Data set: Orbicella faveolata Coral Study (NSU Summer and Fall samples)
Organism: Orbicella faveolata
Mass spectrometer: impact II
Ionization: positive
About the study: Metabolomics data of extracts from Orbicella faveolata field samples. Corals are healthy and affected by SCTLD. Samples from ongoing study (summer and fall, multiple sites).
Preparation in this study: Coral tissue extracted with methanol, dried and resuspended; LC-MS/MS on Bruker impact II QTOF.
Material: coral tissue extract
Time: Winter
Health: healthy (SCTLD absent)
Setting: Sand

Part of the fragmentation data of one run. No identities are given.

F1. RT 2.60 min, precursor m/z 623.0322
{"mz": [623.031,540.006,393.970,477.990,475.994,558.019,455.987,331.954,415.972,413.979],
 "RelativeIntensity": [100,71,38,37,25,25,24,22,18,17]}

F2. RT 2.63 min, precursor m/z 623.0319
{"mz": [623.031,540.006,393.970,477.989,475.994,558.016,455.987,331.954,413.976,415.973],
 "RelativeIntensity": [100,68,43,36,35,30,28,24,20,19]}

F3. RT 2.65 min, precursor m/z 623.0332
{"mz": [623.031,540.007,393.971,477.989,475.994,558.019,331.954,413.977,455.988,351.960],
 "RelativeIntensity": [100,87,53,49,34,33,32,29,28,23]}

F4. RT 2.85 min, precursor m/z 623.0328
{"mz": [623.030,540.005,393.971,477.990,475.994,558.015,415.972,455.987,331.953,413.977],
 "RelativeIntensity": [100,74,45,44,31,30,25,24,23,22]}

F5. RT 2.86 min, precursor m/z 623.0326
{"mz": [623.031,540.007,477.989,393.971,475.993,455.988,331.953,558.017,413.976,415.973],
 "RelativeIntensity": [100,78,43,43,32,27,27,26,23,22]}

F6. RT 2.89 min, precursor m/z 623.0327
{"mz": [623.031,540.007,393.971,477.990,475.995,558.017,331.954,413.977,455.988,289.943],
 "RelativeIntensity": [100,85,54,44,34,34,32,27,24,23]}

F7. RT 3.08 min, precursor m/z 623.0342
{"mz": [623.032,540.007,393.970,477.990,475.992,331.953,455.988,558.018,413.977,415.973],
 "RelativeIntensity": [100,64,38,37,32,27,26,25,21,18]}

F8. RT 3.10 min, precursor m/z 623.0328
{"mz": [623.031,540.006,393.970,477.990,475.992,558.017,331.955,455.987,413.978,415.974],
 "RelativeIntensity": [100,78,45,44,32,29,28,27,25,23]}

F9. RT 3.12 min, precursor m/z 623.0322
{"mz": [623.031,540.007,393.970,477.990,475.995,558.017,455.987,331.954,413.977,415.972],
 "RelativeIntensity": [100,81,47,46,36,31,28,25,23,23]}

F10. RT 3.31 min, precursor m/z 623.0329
{"mz": [623.032,540.007,477.989,393.972,455.989,331.954,558.017,475.994,415.972,413.977],
 "RelativeIntensity": [100,76,40,40,32,31,29,28,22,21]}

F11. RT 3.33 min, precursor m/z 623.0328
{"mz": [623.031,540.007,477.990,393.972,475.995,413.977,558.018,331.954,455.989,415.973],
 "RelativeIntensity": [100,79,46,39,32,30,27,25,25,21]}

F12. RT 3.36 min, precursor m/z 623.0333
{"mz": [623.031,540.007,393.972,477.989,475.994,558.018,331.955,413.978,455.988,415.973],
 "RelativeIntensity": [100,83,43,40,33,30,26,26,26,20]}

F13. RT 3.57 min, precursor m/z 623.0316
{"mz": [623.033,540.008,393.972,477.990,475.996,455.989,331.955,558.018,413.977,415.972],
 "RelativeIntensity": [100,82,44,38,33,31,29,29,24,21]}

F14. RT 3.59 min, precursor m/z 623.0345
{"mz": [623.032,540.007,477.991,393.971,475.994,558.017,455.988,331.954,351.960,413.978],
 "RelativeIntensity": [100,81,45,40,31,30,27,27,21,21]}

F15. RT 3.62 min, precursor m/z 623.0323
{"mz": [623.031,540.007,477.990,393.970,475.996,331.954,455.989,558.018,413.978,351.960],
 "RelativeIntensity": [100,83,44,38,29,29,28,26,24,18]}

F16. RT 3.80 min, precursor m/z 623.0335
{"mz": [623.032,540.006,477.990,475.995,393.970,455.989,558.017,413.978,331.955,415.973],
 "RelativeIntensity": [100,69,36,34,33,29,29,27,23,19]}

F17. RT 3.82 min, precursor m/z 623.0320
{"mz": [623.032,540.007,477.992,393.971,455.989,475.994,558.020,413.976,331.954,415.972],
 "RelativeIntensity": [100,81,43,42,31,31,29,28,25,23]}

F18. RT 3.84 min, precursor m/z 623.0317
{"mz": [623.031,540.007,477.990,393.971,558.018,475.994,455.987,331.953,413.978,351.961],
 "RelativeIntensity": [100,88,46,43,31,30,29,27,27,21]}

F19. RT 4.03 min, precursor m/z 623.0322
{"mz": [623.031,540.006,393.971,477.990,558.016,331.954,413.978,475.995,455.987,415.973],
 "RelativeIntensity": [100,81,43,41,30,29,26,25,24,23]}

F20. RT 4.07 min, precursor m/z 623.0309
{"mz": [623.032,540.008,393.971,477.990,475.994,558.017,331.955,455.989,413.977,415.974],
 "RelativeIntensity": [100,70,43,39,32,27,24,22,22,19]}

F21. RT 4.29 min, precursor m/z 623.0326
{"mz": [623.031,540.007,393.971,477.991,475.995,331.955,455.989,558.016,413.978,415.973],
 "RelativeIntensity": [100,76,43,40,33,30,26,25,24,21]}

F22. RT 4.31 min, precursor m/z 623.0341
{"mz": [623.032,540.007,393.972,477.990,475.993,331.955,455.991,413.979,558.019,415.974],
 "RelativeIntensity": [100,74,45,44,33,33,30,28,27,23]}

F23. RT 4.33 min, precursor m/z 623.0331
{"mz": [623.032,540.008,477.990,393.972,475.993,558.018,455.987,331.955,413.977,289.945],
 "RelativeIntensity": [100,77,39,34,27,23,22,22,21,19]}

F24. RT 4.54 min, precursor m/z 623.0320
{"mz": [623.032,540.008,393.970,477.990,413.978,475.993,331.953,455.987,558.018,415.973],
 "RelativeIntensity": [100,69,41,37,27,26,25,24,24,23]}

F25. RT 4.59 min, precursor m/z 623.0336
{"mz": [623.032,540.007,477.989,393.971,475.995,455.988,558.017,415.973,331.956,413.979],
 "RelativeIntensity": [100,82,43,43,27,26,26,25,24,20]}

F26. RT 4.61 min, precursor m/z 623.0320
{"mz": [623.031,540.007,477.989,393.972,475.994,331.955,455.987,558.018,415.973,413.979],
 "RelativeIntensity": [100,68,41,39,27,25,24,24,21,19]}

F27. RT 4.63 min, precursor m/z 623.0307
{"mz": [623.030,540.006,475.995,393.971,477.989,558.018,455.987,413.976,351.961,331.955],
 "RelativeIntensity": [100,77,35,35,33,30,29,26,24,24]}

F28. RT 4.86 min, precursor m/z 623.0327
{"mz": [623.032,540.007,393.971,477.991,475.993,413.978,331.954,558.017,455.988,415.973],
 "RelativeIntensity": [100,78,41,37,35,30,28,28,23,22]}

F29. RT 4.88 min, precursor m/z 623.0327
{"mz": [623.031,540.006,477.991,393.972,475.996,558.016,455.987,331.954,413.979,415.974],
 "RelativeIntensity": [100,70,41,38,28,25,24,22,20,19]}

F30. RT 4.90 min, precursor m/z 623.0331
{"mz": [623.031,540.007,477.991,393.971,558.017,475.996,415.972,455.988,331.955,413.978],
 "RelativeIntensity": [100,76,41,39,32,28,25,24,21,19]}

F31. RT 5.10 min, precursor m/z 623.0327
{"mz": [623.033,540.007,477.990,393.973,455.989,413.977,558.019,475.995,331.955,415.973],
 "RelativeIntensity": [100,76,42,34,30,29,29,26,24,20]}

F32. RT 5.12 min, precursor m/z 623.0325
{"mz": [623.032,540.007,477.990,393.970,475.993,455.985,558.016,413.978,331.953,415.971],
 "RelativeIntensity": [100,77,41,37,31,30,29,29,21,19]}

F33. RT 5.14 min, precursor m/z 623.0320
{"mz": [623.032,540.007,393.972,477.990,455.988,558.017,475.994,413.976,351.961,331.954],
 "RelativeIntensity": [100,65,39,37,28,26,26,25,23,22]}

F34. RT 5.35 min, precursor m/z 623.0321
{"mz": [623.031,540.008,477.990,393.971,455.987,331.954,475.994,558.018,415.973,413.976],
 "RelativeIntensity": [100,78,49,36,32,32,30,25,24,23]}

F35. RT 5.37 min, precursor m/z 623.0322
{"mz": [623.032,540.006,477.990,393.971,475.993,558.017,455.989,413.978,331.954,289.944],
 "RelativeIntensity": [100,69,46,44,31,31,29,23,22,20]}

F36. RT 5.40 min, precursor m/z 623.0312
{"mz": [623.032,540.006,393.970,477.990,475.994,331.954,413.977,558.018,455.986,415.972],
 "RelativeIntensity": [100,85,42,41,38,30,29,27,24,22]}

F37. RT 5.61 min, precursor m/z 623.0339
{"mz": [623.030,540.006,393.971,477.990,558.017,455.989,475.994,331.955,413.976,289.943],
 "RelativeIntensity": [100,62,45,38,29,28,27,26,23,18]}

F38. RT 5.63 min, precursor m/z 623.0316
{"mz": [623.031,540.006,477.990,393.970,413.977,455.987,558.018,331.955,475.994,415.974],
 "RelativeIntensity": [100,81,43,42,31,30,27,25,24,22]}

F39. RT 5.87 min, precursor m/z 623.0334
{"mz": [623.031,540.007,477.989,393.970,475.994,558.018,331.953,413.976,415.972,455.988],
 "RelativeIntensity": [100,76,52,48,37,37,36,33,25,23]}

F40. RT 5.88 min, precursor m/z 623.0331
{"mz": [623.033,540.006,477.988,393.971,475.994,558.019,331.954,413.977,455.988,351.961],
 "RelativeIntensity": [100,70,36,36,32,23,23,20,20,18]}

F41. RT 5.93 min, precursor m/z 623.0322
{"mz": [623.030,540.007,477.989,393.971,475.993,455.986,558.016,331.954,415.972,413.976],
 "RelativeIntensity": [100,81,40,40,32,30,29,25,23,22]}

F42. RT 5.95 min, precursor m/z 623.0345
{"mz": [623.032,540.007,477.990,393.970,558.017,455.988,331.953,413.978,475.996,351.962],
 "RelativeIntensity": [100,70,36,35,29,29,26,26,23,17]}

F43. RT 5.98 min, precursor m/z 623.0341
{"mz": [623.030,540.006,393.972,477.990,455.989,475.993,331.953,413.978,351.960,415.973],
 "RelativeIntensity": [100,83,43,42,31,29,24,22,20,20]}

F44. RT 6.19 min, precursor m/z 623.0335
{"mz": [623.031,540.006,477.991,393.970,475.995,558.017,455.988,415.971,331.955,413.977],
 "RelativeIntensity": [100,64,37,35,30,26,26,21,20,18]}

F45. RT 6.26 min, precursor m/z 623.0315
{"mz": [623.032,540.007,477.992,393.970,475.995,558.017,413.978,331.955,455.988,415.974],
 "RelativeIntensity": [100,76,44,40,32,28,22,22,22,18]}

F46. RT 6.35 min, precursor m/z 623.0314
{"mz": [623.031,540.006,477.989,393.971,413.978,475.995,455.986,558.018,331.955,289.943],
 "RelativeIntensity": [100,63,38,30,23,21,21,21,18,17]}

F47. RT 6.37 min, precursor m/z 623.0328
{"mz": [623.032,540.005,477.990,393.970,331.954,558.016,475.993,415.974,455.989,413.974],
 "RelativeIntensity": [100,65,29,29,26,26,24,21,19,18]}

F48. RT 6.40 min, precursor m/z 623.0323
{"mz": [623.030,540.006,477.990,393.970,475.993,558.017,413.977,331.953,455.987,289.942],
 "RelativeIntensity": [100,68,41,39,36,30,27,23,22,18]}

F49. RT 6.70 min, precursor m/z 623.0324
{"mz": [623.031,540.006,393.971,477.989,475.993,455.987,558.017,331.953,413.976,351.960],
 "RelativeIntensity": [100,73,41,38,31,30,27,24,21,19]}

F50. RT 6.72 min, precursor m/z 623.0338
{"mz": [623.032,540.007,393.970,477.988,475.993,558.018,455.988,413.977,331.953,415.972],
 "RelativeIntensity": [100,69,38,34,30,27,23,22,22,18]}

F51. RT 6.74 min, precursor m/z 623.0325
{"mz": [623.030,540.005,393.970,455.986,477.990,558.015,475.994,331.954,413.975,351.960],
 "RelativeIntensity": [100,78,37,33,32,29,29,26,21,15]}

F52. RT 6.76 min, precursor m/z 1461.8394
{"mz": [1461.838,1458.159,1457.825,1458.493,1458.818,1459.150,1457.489,1456.171,1459.484,1456.501],
 "RelativeIntensity": [100,33,30,28,23,20,12,11,11,9]}

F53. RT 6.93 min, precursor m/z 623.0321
{"mz": [623.030,540.006,477.990,393.971,331.954,413.976,475.993,455.988,558.017,351.960],
 "RelativeIntensity": [100,79,36,36,26,26,25,23,22,17]}

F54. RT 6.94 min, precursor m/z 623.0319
{"mz": [623.031,540.006,475.993,477.989,393.970,455.987,413.977,558.017,331.955,415.972],
 "RelativeIntensity": [100,86,44,44,44,31,26,26,25,23]}

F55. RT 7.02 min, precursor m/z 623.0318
{"mz": [623.031,540.006,477.990,393.971,475.994,455.988,558.016,413.974,331.953,351.960],
 "RelativeIntensity": [100,74,40,40,31,27,27,26,24,19]}

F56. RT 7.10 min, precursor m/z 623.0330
{"mz": [623.030,540.007,477.990,393.971,475.995,455.988,331.954,558.018,413.978,415.975],
 "RelativeIntensity": [100,77,43,42,34,32,31,29,24,20]}

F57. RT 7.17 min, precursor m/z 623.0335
{"mz": [623.031,540.006,393.970,477.989,475.994,331.953,558.017,413.975,455.989,289.943],
 "RelativeIntensity": [100,89,50,47,34,32,28,24,23,20]}

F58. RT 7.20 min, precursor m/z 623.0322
{"mz": [623.030,540.006,477.990,393.971,558.018,475.994,331.954,413.976,455.987,289.943],
 "RelativeIntensity": [100,79,59,47,36,32,32,30,29,21]}

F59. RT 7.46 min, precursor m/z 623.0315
{"mz": [540.006,623.033,477.990,393.971,413.977,331.953,475.994,455.988,558.017,415.973],
 "RelativeIntensity": [100,99,61,48,44,41,38,37,33,30]}

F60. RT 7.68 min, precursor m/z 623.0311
{"mz": [623.032,540.006,477.990,393.971,475.992,558.016,331.953,415.971,455.987,289.944],
 "RelativeIntensity": [100,89,40,34,31,26,25,23,22,21]}

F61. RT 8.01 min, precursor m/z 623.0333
{"mz": [623.032,540.007,477.989,393.971,475.994,455.989,413.977,558.015,351.960,415.973],
 "RelativeIntensity": [100,62,39,38,28,27,24,24,20,18]}

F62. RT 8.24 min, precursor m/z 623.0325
{"mz": [623.030,540.006,477.990,393.970,475.994,455.988,331.953,558.015,413.975,415.973],
 "RelativeIntensity": [100,78,48,41,32,32,32,29,26,24]}

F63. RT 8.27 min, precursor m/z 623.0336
{"mz": [623.032,540.005,393.970,477.990,455.990,413.977,558.015,331.953,415.974,475.997],
 "RelativeIntensity": [100,66,44,38,27,26,24,24,24,22]}

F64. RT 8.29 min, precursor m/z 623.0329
{"mz": [623.032,540.007,393.971,475.992,477.989,331.953,558.015,455.986,413.979,415.974],
 "RelativeIntensity": [100,63,40,39,31,30,29,25,21,20]}

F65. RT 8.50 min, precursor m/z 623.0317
{"mz": [623.032,540.005,393.971,477.989,331.953,455.988,475.993,413.977,415.973,289.942],
 "RelativeIntensity": [100,75,44,38,33,30,28,23,23,19]}

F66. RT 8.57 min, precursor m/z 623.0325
{"mz": [623.031,540.006,393.970,477.988,558.016,475.993,331.954,455.987,413.977,415.973],
 "RelativeIntensity": [100,81,48,35,31,31,29,26,23,20]}

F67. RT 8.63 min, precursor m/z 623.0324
{"mz": [623.031,540.008,393.970,477.989,475.994,455.989,558.019,331.954,413.979,415.972],
 "RelativeIntensity": [100,73,38,36,30,28,26,24,22,17]}

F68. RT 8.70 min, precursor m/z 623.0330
{"mz": [623.032,540.007,477.989,393.971,475.992,558.017,455.988,331.955,413.976,290.931],
 "RelativeIntensity": [100,89,59,48,35,34,28,27,22,17]}

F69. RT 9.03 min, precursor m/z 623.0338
{"mz": [623.031,540.006,393.970,477.987,558.019,475.994,455.988,413.978,331.952,351.960],
 "RelativeIntensity": [100,71,38,35,29,27,25,24,22,20]}

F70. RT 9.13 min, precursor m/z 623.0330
{"mz": [623.029,540.005,477.991,393.971,475.993,331.955,415.970,558.015,351.960,455.986],
 "RelativeIntensity": [100,74,45,40,32,28,26,25,24,23]}

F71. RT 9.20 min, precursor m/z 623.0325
{"mz": [623.031,540.006,477.989,393.972,558.015,475.992,331.954,413.978,455.990,415.975],
 "RelativeIntensity": [100,66,33,30,28,25,24,21,19,16]}

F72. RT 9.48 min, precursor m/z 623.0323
{"mz": [623.031,540.008,393.970,477.990,558.017,475.995,455.987,331.954,413.977,351.961],
 "RelativeIntensity": [100,68,40,36,33,32,29,28,15,13]}

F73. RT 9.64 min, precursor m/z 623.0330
{"mz": [623.033,540.006,393.970,477.990,475.994,455.987,331.953,289.942,413.977,558.018],
 "RelativeIntensity": [100,63,35,30,29,25,24,18,18,18]}

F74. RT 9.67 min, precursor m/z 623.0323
{"mz": [623.031,540.006,393.970,477.988,475.993,558.018,455.989,331.956,413.977,351.960],
 "RelativeIntensity": [100,68,38,36,29,28,25,19,19,15]}

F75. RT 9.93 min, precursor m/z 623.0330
{"mz": [623.032,540.007,393.969,477.991,455.988,475.995,558.018,413.978,331.954,415.972],
 "RelativeIntensity": [100,90,45,41,35,31,30,28,23,15]}

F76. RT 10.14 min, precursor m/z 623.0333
{"mz": [623.031,540.006,477.990,475.995,393.971,331.954,558.018,455.987,413.978,415.975],
 "RelativeIntensity": [100,70,45,36,35,32,31,24,22,21]}

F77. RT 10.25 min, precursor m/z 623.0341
{"mz": [623.032,540.007,393.970,477.990,558.018,455.989,413.978,331.955,475.997,351.959],
 "RelativeIntensity": [100,82,44,30,29,27,26,26,23,21]}

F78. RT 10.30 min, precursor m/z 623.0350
{"mz": [623.032,540.007,393.971,475.995,455.988,477.989,413.979,558.018,331.953,415.973],
 "RelativeIntensity": [100,83,48,39,38,34,28,27,26,21]}

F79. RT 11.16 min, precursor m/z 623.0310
{"mz": [623.029,540.008,477.989,393.970,455.988,475.995,413.977,558.016,331.955,415.975],
 "RelativeIntensity": [100,68,39,33,32,28,26,22,21,20]}

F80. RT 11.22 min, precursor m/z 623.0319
{"mz": [623.031,540.006,477.991,393.971,475.994,331.954,413.978,455.988,558.016,289.943],
 "RelativeIntensity": [100,81,42,41,39,33,28,26,23,22]}

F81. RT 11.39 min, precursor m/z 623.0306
{"mz": [540.008,477.991,393.971,558.019,475.995,623.033,455.989,413.978,415.973,331.955],
 "RelativeIntensity": [100,49,39,38,37,36,32,23,22,20]}

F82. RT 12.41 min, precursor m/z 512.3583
{"mz": [104.107,512.357,132.102,119.087],
 "RelativeIntensity": [100,64,20,5]}

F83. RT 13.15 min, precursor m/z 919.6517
{"mz": [482.360,104.107,483.364,184.074,484.367,105.111],
 "RelativeIntensity": [100,53,23,4,4,2]}

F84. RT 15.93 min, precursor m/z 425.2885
{"mz": [85.029,425.287,157.102,144.103],
 "RelativeIntensity": [100,54,5,5]}

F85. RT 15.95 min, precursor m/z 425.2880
{"mz": [85.029,425.288,144.102,157.101],
 "RelativeIntensity": [100,61,7,5]}

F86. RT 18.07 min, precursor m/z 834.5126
{"mz": [277.180,184.073,834.509,137.060,249.185,278.183,649.503,802.483,231.175,617.477],
 "RelativeIntensity": [100,98,49,23,20,17,12,12,11,10]}

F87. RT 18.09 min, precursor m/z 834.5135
{"mz": [277.179,184.073,834.509,137.060,249.185,278.183,617.476,649.503,802.484,231.174],
 "RelativeIntensity": [100,85,43,24,22,19,14,12,12,10]}

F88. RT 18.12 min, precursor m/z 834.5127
{"mz": [277.179,184.073,834.509,137.060,249.185,278.183,617.476,649.502,231.174,802.484],
 "RelativeIntensity": [100,83,43,22,19,19,13,12,12,11]}

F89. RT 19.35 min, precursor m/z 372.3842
{"mz": [372.383,74.060],
 "RelativeIntensity": [100,25]}

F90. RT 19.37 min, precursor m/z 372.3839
{"mz": [372.384,74.060],
 "RelativeIntensity": [100,27]}

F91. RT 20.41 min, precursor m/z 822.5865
{"mz": [822.584,104.107,184.073,132.102,178.107,86.097,105.110,820.618,133.105,185.076],
 "RelativeIntensity": [100,88,44,31,6,4,4,4,2,2]}

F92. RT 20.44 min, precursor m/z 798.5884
{"mz": [184.073,798.584,104.107,796.617,132.101,185.076,86.096,124.999],
 "RelativeIntensity": [100,26,26,15,8,7,4,3]}

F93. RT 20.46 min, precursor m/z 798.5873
{"mz": [184.073,798.585,104.107,796.619,132.102,185.076,86.096,125.000],
 "RelativeIntensity": [100,31,29,16,9,7,4,3]}

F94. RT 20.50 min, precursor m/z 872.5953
{"mz": [872.597,593.276,104.107,533.255,592.268,594.279,132.102,534.258,595.282,178.107],
 "RelativeIntensity": [100,88,75,44,38,32,27,16,6,4]}

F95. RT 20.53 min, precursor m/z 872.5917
{"mz": [872.593,593.275,104.107,533.255,592.268,594.279,132.102,534.258,595.283,178.108],
 "RelativeIntensity": [100,75,55,39,31,27,18,14,5,3]}

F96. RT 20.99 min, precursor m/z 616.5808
{"mz": [616.580,105.070,104.108],
 "RelativeIntensity": [100,8,4]}

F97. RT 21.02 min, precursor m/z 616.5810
{"mz": [616.580,105.070,104.107],
 "RelativeIntensity": [100,6,5]}

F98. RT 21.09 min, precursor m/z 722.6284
{"mz": [722.628,460.399,461.404,104.107,144.101],
 "RelativeIntensity": [100,66,16,6,5]}

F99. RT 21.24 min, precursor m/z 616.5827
{"mz": [616.580,105.070,104.107],
 "RelativeIntensity": [100,8,5]}

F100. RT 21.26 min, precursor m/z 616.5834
{"mz": [616.580,105.070,104.108],
 "RelativeIntensity": [100,8,4]}

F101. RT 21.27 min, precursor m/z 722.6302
{"mz": [722.627,460.399,461.402,144.101],
 "RelativeIntensity": [100,69,18,5]}

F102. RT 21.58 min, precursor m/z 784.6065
{"mz": [184.073,784.604,236.149,498.382,782.568,522.378,185.077,86.096],
 "RelativeIntensity": [100,38,10,9,9,6,6,5]}

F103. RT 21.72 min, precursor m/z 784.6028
{"mz": [184.073,784.605,236.149,185.077,782.564,522.376,498.377,520.363,86.097,125.000],
 "RelativeIntensity": [100,43,14,8,8,6,5,5,4,3]}

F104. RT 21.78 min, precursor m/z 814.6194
{"mz": [814.616,184.073,276.268,812.613,185.076,146.981],
 "RelativeIntensity": [100,40,8,8,4,4]}

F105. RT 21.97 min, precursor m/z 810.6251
{"mz": [184.074,810.617,808.587,236.151,185.078,522.379,86.096,196.073,125.000,104.107],
 "RelativeIntensity": [100,28,9,6,5,5,4,4,3,3]}

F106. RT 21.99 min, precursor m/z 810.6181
{"mz": [184.073,810.615,808.581,236.148,185.076,522.379,86.096,196.073,124.999,524.392],
 "RelativeIntensity": [100,26,7,6,6,5,4,4,3,3]}

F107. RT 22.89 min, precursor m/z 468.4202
{"mz": [468.418,97.101,83.085,81.070,107.085],
 "RelativeIntensity": [100,12,10,5,2]}

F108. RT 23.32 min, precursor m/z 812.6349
{"mz": [184.073,812.636,810.598,522.379,236.149,185.076,86.096,196.073,125.000,526.412],
 "RelativeIntensity": [100,37,10,10,9,7,3,3,3,2]}

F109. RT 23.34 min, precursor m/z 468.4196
{"mz": [468.419,97.101,83.085,81.070],
 "RelativeIntensity": [100,12,9,5]}

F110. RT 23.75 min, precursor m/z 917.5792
{"mz": [917.574,579.259,639.278,552.273,607.254,184.074,551.265,580.263,885.550,640.285],
 "RelativeIntensity": [100,22,19,14,11,11,10,10,8,8]}

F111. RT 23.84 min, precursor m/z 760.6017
{"mz": [184.073,760.602,522.379,236.149,758.566,474.378,185.076,86.097,523.382,125.000],
 "RelativeIntensity": [100,37,11,10,7,6,6,4,3,2]}

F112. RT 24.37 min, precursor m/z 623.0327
{"mz": [540.006,623.033,477.990,393.971,455.990,475.994,558.018,413.977,415.972,351.961],
 "RelativeIntensity": [100,97,58,48,36,35,33,30,27,24]}

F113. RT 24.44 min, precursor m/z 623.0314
{"mz": [623.031,540.006,477.989,393.972,475.994,331.955,455.988,558.017,413.977,415.974],
 "RelativeIntensity": [100,82,45,45,36,33,28,25,23,23]}

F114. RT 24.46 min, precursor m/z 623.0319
{"mz": [623.031,540.007,393.972,477.991,455.989,475.996,331.952,413.977,558.018,415.971],
 "RelativeIntensity": [100,81,48,47,35,30,30,28,28,25]}

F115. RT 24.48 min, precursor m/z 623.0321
{"mz": [623.031,540.006,477.991,393.970,475.993,455.988,415.973,558.019,413.976,331.955],
 "RelativeIntensity": [100,74,43,37,30,28,25,25,23,22]}

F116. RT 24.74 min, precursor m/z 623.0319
{"mz": [623.032,540.007,393.972,477.989,475.994,455.988,415.972,413.977,331.955,558.017],
 "RelativeIntensity": [100,71,43,35,28,24,23,23,23,18]}

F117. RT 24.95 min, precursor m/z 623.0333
{"mz": [623.032,540.007,393.972,477.990,455.988,558.018,475.995,413.978,331.955,351.960],
 "RelativeIntensity": [100,74,50,46,33,31,29,26,21,21]}

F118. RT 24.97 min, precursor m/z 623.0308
{"mz": [623.033,540.007,393.972,477.990,475.995,455.989,331.955,558.018,415.974,413.977],
 "RelativeIntensity": [100,82,40,37,29,28,25,25,24,22]}
